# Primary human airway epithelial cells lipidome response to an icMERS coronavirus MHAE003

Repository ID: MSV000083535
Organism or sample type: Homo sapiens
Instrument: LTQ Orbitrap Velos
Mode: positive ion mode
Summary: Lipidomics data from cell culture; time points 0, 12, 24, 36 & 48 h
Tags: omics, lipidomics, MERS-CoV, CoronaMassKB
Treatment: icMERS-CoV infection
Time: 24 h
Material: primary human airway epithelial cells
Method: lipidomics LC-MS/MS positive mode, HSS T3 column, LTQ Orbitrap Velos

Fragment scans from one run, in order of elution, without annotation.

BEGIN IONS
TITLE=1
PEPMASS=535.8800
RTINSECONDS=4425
149.0447 11
281.0511 15
299.0613 25
302.9081 9
304.9044 4
320.9188 16
322.9147 8
358.8462 9
392.8522 6
415.0356 12
417.8567 51
419.8546 5
433.8502 5
434.8600 11
451.8629 13
475.8698 7
476.8696 100
494.8808 5
END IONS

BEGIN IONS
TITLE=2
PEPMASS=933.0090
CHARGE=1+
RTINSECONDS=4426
109.1019 8
116.8894 6
151.8489 6
158.0130 6
217.1219 12
261.1503 6
378.3001 6
387.7010 6
578.6194 11
606.6512 13
735.4703 6
750.5901 6
766.4909 6
806.6555 5
915.0065 12
933.0067 100
END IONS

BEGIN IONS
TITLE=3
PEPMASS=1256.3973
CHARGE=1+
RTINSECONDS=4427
594.8856 79
609.0382 37
637.0533 13
650.9377 28
653.7493 18
664.9664 100
670.8270 9
678.9402 15
695.8717 11
696.9105 24
697.8683 16
1001.2793 11
1174.7489 9
1184.7898 9
1198.5371 19
1202.5240 32
1212.5521 8
1240.6613 100
END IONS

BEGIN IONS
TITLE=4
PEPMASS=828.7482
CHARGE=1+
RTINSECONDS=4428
546.8916 6
576.7394 7
592.8992 14
703.1389 4
717.0801 4
768.6405 4
770.0162 10
770.9708 17
773.1141 5
785.1725 4
787.2852 7
793.1813 8
799.0796 5
801.2286 7
810.1853 13
811.0802 100
812.0928 14
END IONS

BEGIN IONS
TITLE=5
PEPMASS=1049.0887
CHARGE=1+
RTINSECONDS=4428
95.0857 4
97.1012 2
109.1010 4
111.1178 2
113.0596 3
123.0795 2
123.1167 3
131.0699 6
486.5937 2
498.8846 2
517.3997 2
824.7088 5
879.7733 6
880.7719 36
935.8292 14
936.8365 100
992.8943 13
1049.0891 37
END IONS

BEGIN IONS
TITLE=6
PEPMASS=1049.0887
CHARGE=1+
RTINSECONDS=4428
629.8022 2
665.1403 1
936.2362 2
937.1589 9
948.4119 3
966.4205 2
991.5139 1
992.3092 9
993.2216 100
994.2092 2
996.2417 1
1000.3444 1
1030.4054 3
1031.4624 8
1032.2893 2
END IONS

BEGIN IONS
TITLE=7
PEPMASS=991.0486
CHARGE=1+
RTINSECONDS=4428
106.9197 27
108.9443 24
153.1394 20
173.0947 36
187.0347 27
191.1808 26
274.3176 20
364.9652 22
472.8837 28
717.6809 26
850.8989 25
934.8180 100
END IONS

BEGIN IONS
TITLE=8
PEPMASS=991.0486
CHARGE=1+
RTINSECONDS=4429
577.7489 28
578.7578 58
579.8230 43
592.9487 22
605.7538 25
606.8400 37
607.7655 42
634.8741 34
688.9215 36
689.9566 70
690.8973 98
691.9108 100
716.9093 39
717.9069 64
935.0854 46
956.1987 22
973.1769 71
974.2883 99
END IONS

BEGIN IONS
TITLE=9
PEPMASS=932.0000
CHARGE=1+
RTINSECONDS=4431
510.8794 4
593.1415 4
632.8917 4
843.9430 4
871.4957 4
872.1996 9
873.1058 6
874.0875 6
875.0258 5
876.1685 10
879.2780 8
896.3007 10
897.2581 51
901.3556 4
902.2800 4
913.3431 31
914.2993 100
915.2310 95
END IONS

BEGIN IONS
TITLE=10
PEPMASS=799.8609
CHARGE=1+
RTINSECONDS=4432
463.7451 7
477.7413 8
505.7633 7
517.8121 11
547.7523 8
589.9238 7
631.9429 8
645.9435 8
660.0618 7
668.0421 13
669.1058 16
674.0138 9
688.0658 8
716.0970 9
730.1357 7
744.0504 9
782.0789 100
782.9594 7
END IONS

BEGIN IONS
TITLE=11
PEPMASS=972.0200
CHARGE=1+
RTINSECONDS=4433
689.9097 3
715.9946 3
898.2085 3
912.2864 6
913.2721 3
914.2404 6
915.2250 38
916.2075 29
918.2554 3
926.3759 3
936.2745 19
937.2970 7
938.4357 4
939.2968 3
940.3354 3
953.3290 45
954.3018 100
955.2662 32
END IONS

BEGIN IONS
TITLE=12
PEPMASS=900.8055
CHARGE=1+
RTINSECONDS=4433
592.8517 1
601.5013 2
664.9781 100
665.8254 3
729.8427 1
787.1703 1
842.2340 4
843.2256 10
850.1487 2
851.2279 3
864.2531 4
865.1599 5
866.2637 1
868.1987 2
869.2488 4
882.2128 13
883.2571 25
884.1694 4
END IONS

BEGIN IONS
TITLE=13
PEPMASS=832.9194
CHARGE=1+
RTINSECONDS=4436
355.2154 7
520.8036 8
566.8871 5
576.9054 8
590.9881 6
772.7946 11
775.0605 5
797.1099 5
803.0964 9
815.1078 100
816.1219 82
END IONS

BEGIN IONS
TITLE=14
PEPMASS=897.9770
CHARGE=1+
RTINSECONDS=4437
603.8483 5
645.9816 4
687.9226 4
771.9974 4
782.1493 5
786.0059 3
796.0303 4
814.1221 5
822.1427 4
838.1991 7
840.2217 16
842.2023 5
854.2313 4
856.1277 11
862.2112 6
879.2506 11
880.1851 100
881.1888 8
END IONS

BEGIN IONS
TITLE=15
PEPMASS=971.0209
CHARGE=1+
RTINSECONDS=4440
688.0045 3
897.3442 3
910.4097 4
911.3907 3
912.2981 4
913.2623 5
914.1934 24
915.2247 27
925.3055 4
926.2506 3
934.3386 3
935.3678 8
936.3617 13
939.3810 4
941.5209 3
952.3694 28
953.3356 100
954.2876 65
END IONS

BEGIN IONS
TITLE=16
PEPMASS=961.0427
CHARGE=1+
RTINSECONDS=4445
634.9688 5
635.8776 8
898.3091 6
899.3801 6
900.2778 9
901.1385 9
904.4554 4
905.2235 5
908.3563 8
925.3901 15
926.2600 76
929.2350 5
930.3503 4
941.7850 4
942.5387 26
943.4640 100
944.2465 97
945.8281 5
END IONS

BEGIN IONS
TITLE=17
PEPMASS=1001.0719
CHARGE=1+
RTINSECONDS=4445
92.0805 3
121.1216 3
123.1167 6
138.0221 2
184.0731 6
502.6685 2
509.6811 3
610.1384 3
712.5089 3
864.0787 3
944.9217 5
983.0540 12
1001.0740 100
END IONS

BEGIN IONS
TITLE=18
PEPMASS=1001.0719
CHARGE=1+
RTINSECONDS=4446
677.9505 3
899.3220 3
927.1799 4
941.3119 7
944.5844 3
945.3066 16
954.3893 11
955.3547 4
958.8041 4
965.4198 8
966.4817 4
969.4606 2
971.4772 3
973.4568 3
982.4482 9
983.3224 100
984.3671 9
985.3368 4
END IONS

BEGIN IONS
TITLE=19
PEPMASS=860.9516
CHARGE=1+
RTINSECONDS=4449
548.8946 4
578.9702 6
590.8342 4
604.9395 4
842.3287 10
843.2686 100
844.1864 83
END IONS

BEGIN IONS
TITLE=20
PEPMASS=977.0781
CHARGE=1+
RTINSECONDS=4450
577.7769 2
675.9689 2
677.9592 4
703.8958 3
705.9996 2
920.4023 2
921.1259 1
922.1210 2
924.3219 1
928.3330 1
940.7554 2
941.4336 9
942.3285 9
958.4717 9
959.3698 100
960.2887 5
END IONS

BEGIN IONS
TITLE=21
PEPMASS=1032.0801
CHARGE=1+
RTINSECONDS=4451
167.0847 7
173.0943 8
184.0730 100
193.0866 6
349.0578 6
441.9027 6
549.8893 6
782.5688 9
793.1713 8
976.8630 42
1015.0377 10
END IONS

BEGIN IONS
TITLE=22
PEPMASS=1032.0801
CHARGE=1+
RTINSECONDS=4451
776.2869 7
776.9773 6
780.6633 5
948.5237 4
962.1628 11
963.2780 5
970.4834 14
972.8890 8
975.3137 4
977.1357 72
980.4312 5
984.1794 8
987.2854 5
997.3553 5
998.4338 43
1000.0103 44
1015.2266 100
1016.2797 38
END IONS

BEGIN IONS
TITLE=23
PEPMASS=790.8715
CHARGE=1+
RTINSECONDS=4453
534.8362 21
552.7210 6
592.9672 7
605.8038 88
761.1080 6
772.9611 86
774.0211 100
END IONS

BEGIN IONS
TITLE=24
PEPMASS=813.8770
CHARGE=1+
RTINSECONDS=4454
184.0744 22
477.6954 7
519.8059 6
531.7689 6
547.7760 7
575.8940 7
589.8690 6
603.8995 7
674.0116 6
688.0437 8
702.0760 6
716.0955 7
730.0647 10
744.1289 8
755.9342 8
758.0985 17
796.0563 100
797.0043 9
END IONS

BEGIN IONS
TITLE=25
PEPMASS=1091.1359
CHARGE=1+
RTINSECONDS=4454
95.0857 4
109.1012 10
113.0593 11
123.1169 4
131.0702 27
298.3447 3
315.3566 3
430.8669 3
488.0058 3
647.8578 3
922.8108 8
977.8757 8
978.8826 100
1018.8185 3
1033.9376 4
1034.9419 49
1073.0739 5
1091.1339 97
END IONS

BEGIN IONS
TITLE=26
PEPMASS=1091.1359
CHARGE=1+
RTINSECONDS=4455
629.8433 4
965.2672 2
978.2299 2
979.1232 12
990.3976 5
1008.4722 4
1031.5833 1
1033.6310 3
1034.4137 14
1035.2523 100
1036.0022 5
1038.3829 2
1042.4426 3
1055.6406 2
1056.5396 2
1072.4366 7
1073.3705 23
1074.3446 4
END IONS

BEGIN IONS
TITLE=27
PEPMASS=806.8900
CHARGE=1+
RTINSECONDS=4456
244.2631 1
272.2948 2
273.2980 1
282.3155 2
283.3190 2
296.3312 5
297.3345 5
298.3379 1
300.3260 21
301.3293 19
302.3325 4
328.3575 1
329.3606 1
356.3886 1
357.3916 1
787.8807 2
788.8843 4
806.8964 100
END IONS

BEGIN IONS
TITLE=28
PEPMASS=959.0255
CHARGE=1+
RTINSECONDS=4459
538.8385 1
634.8591 1
866.2889 2
885.3585 4
899.1372 2
901.2449 2
906.2357 12
923.4595 6
924.2708 100
925.1608 2
929.0743 1
930.0833 1
940.3082 9
941.2723 28
942.2579 44
END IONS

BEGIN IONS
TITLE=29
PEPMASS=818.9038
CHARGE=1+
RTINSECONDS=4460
184.0732 11
268.2992 2
272.2943 1
282.3150 2
296.3307 4
300.3259 7
328.3567 2
338.3773 2
352.3940 3
356.3883 8
506.5654 7
534.5969 6
548.6123 1
562.6282 20
566.6240 2
590.6599 8
800.8944 14
818.9057 100
END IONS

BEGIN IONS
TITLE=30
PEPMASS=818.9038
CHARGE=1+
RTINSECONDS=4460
562.8223 7
633.8136 8
801.1262 100
802.1682 59
END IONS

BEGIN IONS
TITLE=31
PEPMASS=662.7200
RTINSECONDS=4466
602.4065 6
644.8813 100
645.8219 24
END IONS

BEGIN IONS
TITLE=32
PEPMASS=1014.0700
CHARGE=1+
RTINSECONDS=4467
96.1297 20
140.1435 35
156.8864 21
255.0762 20
273.2687 19
425.1572 23
447.8553 21
602.3123 26
954.6318 24
957.9307 100
996.0526 84
END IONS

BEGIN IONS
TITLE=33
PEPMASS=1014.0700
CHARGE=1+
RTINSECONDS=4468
720.0322 3
887.7875 3
954.3760 9
955.6803 3
956.5017 3
957.3413 6
958.2710 46
960.4523 3
967.2196 3
968.3302 3
971.4271 4
972.3484 3
978.4219 14
979.2600 7
980.2773 4
982.3407 5
996.2950 100
997.2660 18
END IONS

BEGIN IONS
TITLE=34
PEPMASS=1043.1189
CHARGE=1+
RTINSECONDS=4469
603.8032 9
631.8389 4
687.8403 37
715.9429 26
742.0131 6
743.9137 18
769.8809 5
771.9913 9
941.2478 4
982.6243 4
983.4338 6
985.3500 4
987.2751 15
995.3716 4
996.4493 35
1007.3552 8
1025.2845 100
1026.2430 30
END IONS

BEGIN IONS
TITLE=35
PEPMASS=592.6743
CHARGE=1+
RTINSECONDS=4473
591.6635 22
592.2990 1
592.3415 1
592.3862 1
592.4277 1
592.4734 1
592.5113 1
592.6740 100
592.8238 1
592.8653 1
592.9065 1
592.9515 1
592.9955 1
END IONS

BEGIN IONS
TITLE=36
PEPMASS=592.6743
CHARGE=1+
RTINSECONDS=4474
591.9612 27
592.9035 100
END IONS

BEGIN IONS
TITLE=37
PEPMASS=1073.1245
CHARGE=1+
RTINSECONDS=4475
97.0349 38
123.1169 40
142.9921 32
184.0726 82
188.0248 32
196.1862 33
243.0738 32
287.2530 35
336.0849 33
403.2886 32
512.3865 37
593.1919 34
777.6412 31
777.7379 31
852.7238 28
943.4814 37
971.6842 36
1055.1550 100
END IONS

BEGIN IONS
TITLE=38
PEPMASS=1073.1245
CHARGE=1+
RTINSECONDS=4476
816.2245 5
817.1827 20
982.4918 8
1009.2891 9
1010.3456 28
1013.4012 10
1014.2571 7
1018.2601 9
1019.9015 6
1020.6228 8
1027.6512 10
1028.5424 6
1037.3070 22
1038.3752 29
1039.1914 7
1054.5659 26
1055.4583 100
1056.3673 39
END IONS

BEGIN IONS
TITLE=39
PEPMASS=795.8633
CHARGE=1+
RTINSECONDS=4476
109.1010 2
123.1166 2
132.1381 16
352.3928 14
356.3868 1
646.7205 6
664.7313 100
END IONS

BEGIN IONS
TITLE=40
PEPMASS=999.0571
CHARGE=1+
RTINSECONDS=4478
817.6882 3
874.3381 4
924.2655 3
926.4086 3
940.2192 6
941.2252 3
942.2693 4
944.2927 12
953.4487 3
954.2332 6
957.3376 3
958.5095 4
964.4357 10
968.4373 5
981.6257 13
982.3882 100
983.4274 6
984.0977 4
END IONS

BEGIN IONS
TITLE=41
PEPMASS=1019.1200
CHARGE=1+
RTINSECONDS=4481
90.9438 50
123.1172 50
167.0756 53
184.0730 84
250.7961 61
290.7595 56
372.0524 60
401.3181 55
440.4690 62
607.6404 100
608.6605 64
680.6774 62
821.4232 46
962.8599 77
1001.0050 56
1001.1111 75
END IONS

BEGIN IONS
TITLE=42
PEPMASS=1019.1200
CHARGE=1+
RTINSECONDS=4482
606.9580 2
607.9138 3
608.8785 2
935.2228 2
954.6677 2
959.5953 3
960.8801 2
962.4719 3
963.4374 5
964.2720 7
966.4281 2
970.2958 2
975.4974 2
983.3906 9
984.3182 7
999.7435 1
1001.3423 100
1002.2386 4
END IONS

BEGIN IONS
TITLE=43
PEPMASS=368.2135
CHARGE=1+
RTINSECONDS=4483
115.1258 1
132.1349 100
262.1613 1
307.3434 1
311.3098 1
326.3559 4
349.7835 6
352.4092 1
END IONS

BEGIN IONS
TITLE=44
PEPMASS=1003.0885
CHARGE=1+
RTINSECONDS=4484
607.0144 4
634.9594 8
678.9386 5
797.8729 4
873.3141 5
915.3610 8
927.2321 4
940.4576 5
941.3859 4
943.1569 6
945.2445 4
947.1523 5
950.3668 7
957.1624 6
959.2744 5
968.3124 28
985.3176 100
986.2001 26
END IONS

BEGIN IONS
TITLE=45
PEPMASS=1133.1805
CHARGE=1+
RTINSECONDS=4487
92.1297 6
429.7787 6
491.0133 6
514.8543 6
533.3378 5
552.3150 6
556.1126 7
653.8055 6
1020.9329 8
1038.9381 7
1133.1854 100
END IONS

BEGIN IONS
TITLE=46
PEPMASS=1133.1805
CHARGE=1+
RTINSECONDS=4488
525.8511 3
552.8356 3
553.8856 4
580.8917 6
581.9742 7
608.9890 6
609.8945 7
1007.3757 3
1020.3368 2
1021.3029 9
1073.0500 3
1074.3763 3
1075.4333 4
1076.4980 11
1077.3049 100
1078.2081 4
1089.5487 3
1115.5336 34
END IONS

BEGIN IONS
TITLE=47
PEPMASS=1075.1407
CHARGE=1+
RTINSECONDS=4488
106.1272 4
173.0957 6
270.9915 6
301.3760 4
350.4086 4
703.3126 4
737.7334 4
772.1692 4
802.6875 5
854.2177 5
875.3812 5
929.3167 4
984.4409 4
1018.9155 15
1075.1263 100
END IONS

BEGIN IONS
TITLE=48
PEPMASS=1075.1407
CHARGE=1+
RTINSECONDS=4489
765.8357 8
819.1605 8
991.4648 10
998.1969 35
1004.4338 8
1012.5120 14
1015.3361 17
1017.3916 12
1018.3496 9
1019.3188 39
1022.6449 10
1028.1755 81
1029.4863 8
1039.2545 10
1040.4888 34
1056.5122 24
1057.4369 100
1058.3544 48
END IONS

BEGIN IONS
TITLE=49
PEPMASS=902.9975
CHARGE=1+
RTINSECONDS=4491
575.6234 3
590.8427 4
594.8359 7
601.8702 2
602.8959 4
603.8437 15
605.0505 3
651.0422 3
665.9561 9
666.9652 24
844.5074 3
845.1960 4
868.3502 3
871.2939 3
873.2717 3
884.3126 13
885.3800 64
886.1981 100
END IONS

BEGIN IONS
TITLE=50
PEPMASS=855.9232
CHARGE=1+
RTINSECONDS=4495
393.6589 6
463.7161 6
547.6478 7
587.9125 7
617.8883 6
688.1321 6
715.9875 6
730.0485 8
771.9464 12
795.5796 6
796.2733 15
798.1256 9
812.1851 6
826.3279 6
829.2561 6
838.1581 100
838.9879 16
840.1331 6
END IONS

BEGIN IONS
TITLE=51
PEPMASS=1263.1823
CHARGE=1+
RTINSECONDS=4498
415.8907 6
851.0824 7
965.4235 6
1055.4165 6
1109.3760 6
1148.6736 8
1151.5286 8
1191.4174 7
1202.7482 6
1204.7117 19
1205.7339 7
1206.7236 16
1208.5898 16
1218.6781 9
1228.7390 6
1245.6947 30
1246.7106 100
1247.5090 62
END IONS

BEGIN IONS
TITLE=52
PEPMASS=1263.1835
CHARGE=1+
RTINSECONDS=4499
409.4485 6
477.5535 10
1078.3765 6
1096.4469 6
1133.6093 9
1151.5021 5
1203.6044 9
1205.6649 9
1206.7021 5
1207.6569 18
1217.6484 7
1221.3845 7
1228.6317 7
1233.2645 8
1244.6318 34
1245.5560 94
1246.4836 100
1247.1947 6
END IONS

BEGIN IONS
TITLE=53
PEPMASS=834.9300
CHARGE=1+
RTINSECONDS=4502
268.2997 1
272.2947 7
273.2979 5
282.3156 2
296.3308 4
297.3345 3
300.3259 17
301.3292 12
302.3323 2
328.3570 5
329.3607 5
353.3968 1
356.3886 6
357.3918 6
358.3948 1
815.9117 3
816.9168 4
834.9286 100
END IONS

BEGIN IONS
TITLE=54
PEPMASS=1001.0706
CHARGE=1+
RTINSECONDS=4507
109.1013 55
123.1167 41
184.0723 100
203.1423 79
245.1893 49
255.7386 39
278.8878 39
339.0897 43
343.0372 38
375.7321 39
472.8496 38
583.6141 38
652.4442 43
857.8088 47
883.8727 43
984.0702 99
END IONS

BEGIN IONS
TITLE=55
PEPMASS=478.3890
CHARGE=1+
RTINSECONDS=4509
102.1407 9
326.1327 6
391.3351 8
406.3991 6
407.4174 7
415.4132 9
417.3667 6
418.3630 22
419.3410 16
420.3354 26
421.2530 7
427.9120 6
435.5353 5
436.2798 10
442.7197 14
460.5037 100
461.4716 61
469.6762 6
END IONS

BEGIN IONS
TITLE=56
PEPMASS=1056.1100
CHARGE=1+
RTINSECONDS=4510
803.6921 5
901.3179 3
969.1604 3
982.4144 5
996.5393 13
998.3639 4
1000.3892 15
1001.4299 3
1008.4983 3
1009.5428 3
1010.4822 6
1011.3973 4
1014.0276 4
1014.6860 3
1020.3877 17
1024.5679 5
1038.2472 100
1039.3599 20
END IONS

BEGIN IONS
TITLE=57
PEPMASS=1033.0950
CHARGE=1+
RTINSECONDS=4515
664.0392 8
691.6916 8
768.0201 9
774.0624 8
931.1724 9
935.2797 8
943.1259 9
959.2487 9
973.1438 14
974.0726 12
975.3112 12
980.3212 16
984.3395 14
997.4781 12
998.4005 18
1000.0471 48
1015.3229 100
1016.3224 32
END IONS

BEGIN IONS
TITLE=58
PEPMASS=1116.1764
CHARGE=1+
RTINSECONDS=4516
705.9697 8
807.2361 8
809.3856 10
861.4813 24
864.9178 28
893.1487 11
920.4066 10
963.4697 9
1005.0625 12
1031.0530 12
1047.5468 10
1060.4978 9
1061.3605 53
1072.5177 8
1075.7190 8
1086.0327 8
1099.4237 100
1100.4708 29
END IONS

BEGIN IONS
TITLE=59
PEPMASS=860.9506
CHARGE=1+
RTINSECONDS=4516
184.0732 6
267.2667 1
272.2951 1
282.3152 4
296.3304 2
297.3330 1
298.3103 2
299.3152 2
300.3256 26
301.3302 1
328.3560 2
338.3773 2
352.3910 2
356.3880 18
357.3906 2
841.9283 1
842.9389 4
860.9498 100
END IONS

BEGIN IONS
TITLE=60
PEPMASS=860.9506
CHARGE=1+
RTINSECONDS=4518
536.8298 3
592.9440 4
606.8848 4
608.8077 7
676.1136 5
736.8633 5
774.0551 4
801.1921 6
802.9542 6
818.4091 4
825.4697 5
831.1932 5
842.2795 22
843.2197 100
844.1456 98
845.0890 4
END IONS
